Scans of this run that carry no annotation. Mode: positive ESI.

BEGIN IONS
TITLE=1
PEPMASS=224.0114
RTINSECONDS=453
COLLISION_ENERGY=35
182.8700 100
207.1269 61
208.1247 31
205.1289 23
206.0476 13
208.9454 8
200.9458 8
204.0248 8
144.9732 5
194.8664 5
196.1864 4
151.9306 4
167.1707 4
135.0433 3
178.1317 3
139.1105 3
177.0582 2
180.0881 2
140.0477 2
189.0717 2
149.0382 2
95.0036 2
203.0632 2
163.0091 2
210.2114 2
137.9844 2
151.1093 1
153.1735 1
148.0333 1
219.0162 1
97.0689 1
122.1381 1
219.8712 1
196.8519 1
END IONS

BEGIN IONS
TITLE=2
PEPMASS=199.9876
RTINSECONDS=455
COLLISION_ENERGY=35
158.8659 100
182.0066 1
111.0835 1
END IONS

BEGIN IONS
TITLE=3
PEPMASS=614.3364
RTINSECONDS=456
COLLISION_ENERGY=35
596.8452 100
598.5555 70
595.7197 66
567.9988 41
605.8120 40
440.1734 39
605.2017 35
522.0557 20
590.3137 20
572.8219 20
585.9360 15
502.2277 14
427.9822 14
497.2020 14
484.1095 10
END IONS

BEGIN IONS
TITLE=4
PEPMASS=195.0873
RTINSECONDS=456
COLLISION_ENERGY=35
137.9738 100
177.0549 12
151.0047 7
154.0212 5
163.0560 5
133.0974 3
149.0416 3
110.0228 3
88.9948 3
167.1641 3
152.9561 2
122.0488 1
135.0564 1
END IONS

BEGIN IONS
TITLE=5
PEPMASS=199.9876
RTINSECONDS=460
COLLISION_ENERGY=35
158.8681 100
111.0309 1
182.0948 1
END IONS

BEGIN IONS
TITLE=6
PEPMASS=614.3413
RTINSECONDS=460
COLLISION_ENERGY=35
596.4304 100
567.7980 78
489.7656 54
377.0193 39
577.6896 29
550.7317 28
484.1633 26
589.7230 17
587.1602 17
597.0428 17
552.0793 16
477.8654 15
594.8637 15
570.2294 14
607.8715 10
END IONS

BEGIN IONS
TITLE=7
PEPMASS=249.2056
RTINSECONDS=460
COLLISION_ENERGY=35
173.1114 100
231.0635 33
115.1053 25
116.9418 15
174.9859 15
208.0505 8
221.1532 6
191.0070 6
202.8278 5
193.0766 5
100.9670 5
189.1521 3
208.9917 3
147.1441 2
204.9061 2
213.2304 2
133.0022 2
83.0928 1
176.0919 1
END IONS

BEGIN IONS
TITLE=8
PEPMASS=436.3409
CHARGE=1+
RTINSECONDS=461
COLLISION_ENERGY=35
391.1413 100
390.4745 24
395.1356 5
418.6638 5
148.8385 3
278.9649 3
430.9455 3
347.9757 3
322.2010 2
350.1299 2
340.9662 2
417.9079 2
424.8294 1
242.1685 1
414.8921 1
381.4005 1
END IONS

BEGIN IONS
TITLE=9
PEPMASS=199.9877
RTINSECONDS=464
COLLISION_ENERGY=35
158.8717 100
182.0007 2
110.9874 1
END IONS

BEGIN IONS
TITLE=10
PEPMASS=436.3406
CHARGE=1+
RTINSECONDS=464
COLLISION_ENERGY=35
391.0222 100
394.9237 6
418.0258 5
148.9701 4
427.3065 3
260.2922 2
391.9155 2
277.0189 2
419.0294 1
288.2965 1
166.9416 1
393.1995 1
279.2370 1
402.7935 1
END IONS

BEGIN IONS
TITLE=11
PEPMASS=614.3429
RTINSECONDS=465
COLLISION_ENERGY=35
595.8824 100
574.6418 49
533.2039 44
587.0746 35
599.0231 32
539.7962 32
534.0886 27
543.5724 22
573.0457 19
596.8048 18
537.4339 14
217.1236 13
521.7486 13
535.5762 12
463.0921 12
567.6987 11
542.7051 10
545.7905 10
519.7458 8
526.2236 4
END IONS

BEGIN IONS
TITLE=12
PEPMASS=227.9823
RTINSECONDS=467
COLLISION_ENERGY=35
186.8942 100
204.9466 1
210.0569 1
END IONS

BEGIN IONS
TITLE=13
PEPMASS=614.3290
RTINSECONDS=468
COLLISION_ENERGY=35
572.6236 100
596.4363 97
586.3177 57
578.8594 57
367.2338 40
568.1837 40
605.4465 35
588.0276 31
597.7914 26
604.6768 22
415.1724 19
386.2014 15
END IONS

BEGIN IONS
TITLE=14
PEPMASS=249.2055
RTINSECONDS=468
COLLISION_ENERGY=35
173.0724 100
115.0355 28
231.0480 22
116.9269 10
203.1451 10
175.0806 9
208.0699 9
101.0208 5
193.0806 5
220.8731 4
189.1114 2
235.2305 2
95.0605 2
160.9813 1
96.8879 1
191.1754 1
205.0070 1
132.8643 1
209.0595 1
157.1254 1
END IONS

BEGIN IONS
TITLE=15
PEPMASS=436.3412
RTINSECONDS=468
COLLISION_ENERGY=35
390.9731 100
278.9447 4
415.3819 4
149.0619 3
259.7686 3
394.7000 2
424.1903 2
419.1201 2
403.7569 1
417.9977 1
166.9538 1
252.2903 1
412.8915 1
378.1802 1
END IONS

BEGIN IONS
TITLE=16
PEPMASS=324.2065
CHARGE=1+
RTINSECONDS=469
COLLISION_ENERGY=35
269.1712 100
268.1907 35
306.9759 3
213.0836 2
212.1648 2
297.1939 1
END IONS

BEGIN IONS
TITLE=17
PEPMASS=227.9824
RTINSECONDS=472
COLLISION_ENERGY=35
186.8799 100
210.0223 3
200.2554 1
END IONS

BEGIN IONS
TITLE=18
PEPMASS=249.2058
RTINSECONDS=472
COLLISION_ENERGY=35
173.0517 100
114.9281 37
231.1005 28
116.9769 13
175.0388 10
207.9089 8
203.0935 7
207.0294 5
100.8810 5
193.1350 5
220.8755 4
191.0339 4
189.1397 3
178.9394 2
159.0565 2
160.9424 2
208.8624 2
204.9250 1
176.9943 1
227.1503 1
134.9548 1
END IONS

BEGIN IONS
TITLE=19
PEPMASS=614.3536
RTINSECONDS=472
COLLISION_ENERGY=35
595.8239 100
517.7021 85
565.1505 79
534.5945 47
501.2227 40
469.2919 38
551.0385 28
539.9604 27
578.0217 20
596.9356 14
587.9321 14
525.1594 11
597.7774 7
END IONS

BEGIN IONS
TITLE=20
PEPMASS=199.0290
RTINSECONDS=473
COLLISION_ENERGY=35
157.9111 100
83.0049 30
97.0691 29
110.9803 23
69.0055 18
95.0664 18
81.0565 17
106.9190 16
121.0153 16
181.0480 14
93.1097 12
100.0513 11
78.9734 9
114.0273 9
85.9663 7
163.1462 7
127.9992 6
180.1643 6
84.9884 5
84.0576 5
156.1822 5
125.0876 5
71.9995 5
66.9772 5
135.0396 5
82.0130 3
98.0604 3
141.9815 3
70.9072 3
171.0669 3
139.0567 3
99.0458 2
110.0651 2
112.0460 2
124.1660 2
153.1272 2
END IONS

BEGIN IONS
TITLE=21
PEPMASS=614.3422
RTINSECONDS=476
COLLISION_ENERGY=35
596.8373 100
596.1241 96
571.9848 75
485.3403 59
563.5650 53
542.6120 42
599.7465 30
581.6255 30
415.8076 21
END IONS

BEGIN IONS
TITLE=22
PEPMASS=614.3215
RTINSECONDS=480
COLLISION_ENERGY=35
567.8660 100
505.8844 88
596.7784 51
570.6926 45
569.6572 31
297.2484 30
522.1994 27
553.9006 24
605.7376 24
480.5453 23
572.6935 20
608.2788 18
595.9218 11
END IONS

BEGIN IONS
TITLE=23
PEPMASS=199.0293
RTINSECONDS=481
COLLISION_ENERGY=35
157.9073 100
97.0140 28
111.0634 25
83.0205 23
80.9824 20
121.1176 20
107.0505 17
68.9217 17
95.1078 14
93.0734 14
181.0204 13
114.0767 12
128.1683 9
125.1257 9
100.0963 9
79.0072 7
86.0148 6
72.0612 6
156.2004 6
66.9962 6
109.1475 5
139.1187 4
124.0826 4
71.0472 3
171.0499 3
98.0438 3
180.0263 3
70.0163 3
153.1261 3
95.9432 2
84.9327 2
94.1291 2
112.0284 2
122.1416 2
109.9929 2
123.0783 2
END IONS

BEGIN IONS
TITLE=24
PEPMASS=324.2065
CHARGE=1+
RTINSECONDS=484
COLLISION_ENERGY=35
268.1664 100
212.1412 3
END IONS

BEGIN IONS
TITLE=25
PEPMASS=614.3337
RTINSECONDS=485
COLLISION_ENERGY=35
580.9841 100
584.8198 85
591.3453 79
596.0101 67
525.2562 56
571.8251 48
559.5966 41
542.7939 34
579.6315 26
596.7393 25
572.9431 20
514.8726 9
403.7947 9
END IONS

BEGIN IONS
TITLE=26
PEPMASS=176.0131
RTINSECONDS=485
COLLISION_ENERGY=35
157.9976 100
134.8935 49
130.0213 11
148.0237 5
153.0220 4
120.0762 4
136.9145 3
118.8451 3
147.1662 3
104.9919 2
68.9225 2
149.0015 1
133.0692 1
143.9380 1
132.1113 1
END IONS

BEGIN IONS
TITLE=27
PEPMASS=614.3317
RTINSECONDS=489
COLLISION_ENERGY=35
595.2877 100
587.3419 92
596.9658 55
281.2234 53
569.4073 39
551.1029 32
517.6567 30
298.6725 29
552.1898 27
432.3027 21
593.4809 17
571.4982 12
578.1904 12
357.9012 11
572.7977 10
601.7168 9
578.7968 7
END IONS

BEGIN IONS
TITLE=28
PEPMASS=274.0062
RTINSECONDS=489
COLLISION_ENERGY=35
232.9549 100
256.2264 26
217.2137 17
230.9245 14
123.0834 12
250.8115 11
241.9560 11
245.3010 10
230.0962 8
229.1269 7
211.8221 6
246.1948 6
211.1020 5
228.1954 4
243.0438 4
200.1451 4
254.2669 3
189.1086 3
205.9194 3
272.0704 3
186.2118 3
209.1447 3
237.9838 3
171.9559 2
190.0539 2
199.1027 2
157.9416 2
196.2433 2
END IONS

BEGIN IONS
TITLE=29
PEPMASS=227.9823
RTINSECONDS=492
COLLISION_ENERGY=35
186.8779 100
210.0789 3
END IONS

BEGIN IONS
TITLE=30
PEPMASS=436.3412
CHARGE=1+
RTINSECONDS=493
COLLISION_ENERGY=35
391.0401 100
390.0118 7
278.8013 3
417.7503 2
422.0080 2
149.1208 2
400.6519 2
419.4518 2
418.6556 2
391.8748 2
395.2275 1
361.0939 1
END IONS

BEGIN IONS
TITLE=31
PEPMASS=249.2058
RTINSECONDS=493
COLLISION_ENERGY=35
172.9726 100
114.9316 32
230.9795 25
117.0340 14
203.0104 11
174.9599 8
100.9761 5
208.0341 5
193.0123 4
158.9670 3
221.0203 3
132.8886 2
190.9683 2
208.9006 2
207.0392 2
205.0888 2
233.9765 2
161.1930 2
245.1536 1
134.9773 1
189.1315 1
97.1001 1
END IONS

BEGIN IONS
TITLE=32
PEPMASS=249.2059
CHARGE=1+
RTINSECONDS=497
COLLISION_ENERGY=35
172.9508 100
115.0511 27
117.0139 12
231.0155 10
174.9216 9
202.9835 6
207.1158 5
207.9121 4
208.9113 4
204.9174 4
193.1198 3
221.0184 3
189.0561 3
213.1669 2
159.0855 1
161.0639 1
96.9134 1
END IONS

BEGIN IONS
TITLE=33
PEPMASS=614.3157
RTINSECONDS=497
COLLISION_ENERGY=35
596.2269 100
595.2985 84
590.2267 54
569.3892 50
558.3439 36
357.3461 25
554.6530 25
225.0753 20
567.9720 19
551.4051 18
330.6899 16
567.2510 16
510.0848 7
543.1406 7
286.8965 6
END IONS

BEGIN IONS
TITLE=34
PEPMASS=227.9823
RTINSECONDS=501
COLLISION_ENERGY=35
186.9257 100
205.0991 1
210.2294 1
END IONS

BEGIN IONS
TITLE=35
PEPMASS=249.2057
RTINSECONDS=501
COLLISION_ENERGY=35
173.0842 100
115.0243 36
231.0398 34
203.0696 17
174.9604 17
116.9910 11
100.9722 8
193.1474 8
207.9770 7
220.9598 5
205.0461 5
206.8950 3
177.1320 3
163.0647 3
208.8070 3
96.9726 3
192.1543 2
205.7859 2
232.2786 2
133.0504 2
228.7722 2
126.9525 1
167.1151 1
188.9955 1
153.0294 1
95.0246 1
165.1752 1
END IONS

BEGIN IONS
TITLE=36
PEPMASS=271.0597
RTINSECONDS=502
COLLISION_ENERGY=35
203.0949 100
253.0775 52
230.0064 32
153.0222 24
228.9824 14
215.1062 10
224.9581 10
211.0429 7
110.8667 7
243.1204 7
240.2799 7
154.0483 6
226.9800 6
147.0332 6
213.1774 6
157.2018 5
143.0723 5
185.1661 5
196.9241 4
201.1156 4
219.1652 4
158.1946 4
254.7691 4
118.9230 3
128.9883 3
100.0252 3
248.0150 3
155.0675 3
108.8618 2
96.9661 2
170.0104 2
207.1943 2
93.1150 2
123.1578 2
212.1335 2
190.9324 2
END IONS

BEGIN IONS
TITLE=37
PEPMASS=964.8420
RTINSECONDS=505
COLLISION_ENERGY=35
837.2542 100
END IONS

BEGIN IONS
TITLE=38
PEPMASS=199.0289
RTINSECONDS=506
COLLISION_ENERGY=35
157.9162 100
83.0362 38
97.0051 35
110.9975 26
121.1013 25
81.0348 24
68.9508 21
93.0358 21
106.9737 20
95.0226 20
100.0856 15
114.0244 14
128.0517 12
181.0955 10
163.0646 9
79.0302 9
85.9569 9
135.0651 8
72.0765 7
110.1445 6
66.9829 6
96.0377 5
124.9865 5
156.1636 5
98.1327 5
171.0540 5
137.0546 4
124.0568 4
71.0190 4
123.0482 4
139.0555 4
108.0488 3
152.9065 3
85.0230 3
84.0293 3
178.1739 3
END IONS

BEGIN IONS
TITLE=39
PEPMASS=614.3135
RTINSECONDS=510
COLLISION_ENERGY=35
605.0300 100
595.9440 96
596.9521 67
563.6556 50
550.3875 50
602.3553 45
515.5742 17
575.2156 13
568.0059 11
605.7921 8
569.2649 7
531.9739 6
511.9616 6
571.5372 5
521.0972 4
END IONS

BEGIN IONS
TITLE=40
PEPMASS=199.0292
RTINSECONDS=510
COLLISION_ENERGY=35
157.8968 100
82.9999 40
96.9767 37
110.9911 30
107.0276 24
121.0768 20
81.0280 18
92.9731 17
95.0057 17
181.0101 17
113.9555 12
78.9793 12
125.0696 11
162.9885 11
100.0019 10
128.0910 8
71.9993 8
135.0213 8
180.1014 7
66.9553 7
86.0579 6
156.1096 5
139.0936 4
98.1253 4
109.1167 4
83.9573 4
142.1350 4
171.1527 3
84.9021 3
71.0422 3
124.0237 3
110.0218 2
123.1002 2
153.0486 2
121.9350 2
129.1122 2
END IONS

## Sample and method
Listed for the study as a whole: Petroselinum crispum, blank sample
Acquired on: LTQ-FT (Thermo Fisher Scientific)
Sample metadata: cultivar: Paramount; tissue: shoot; organism: Petroselinum crispum; treatment: cultivation shelf grown
Study: LC-MS analysis of parsley
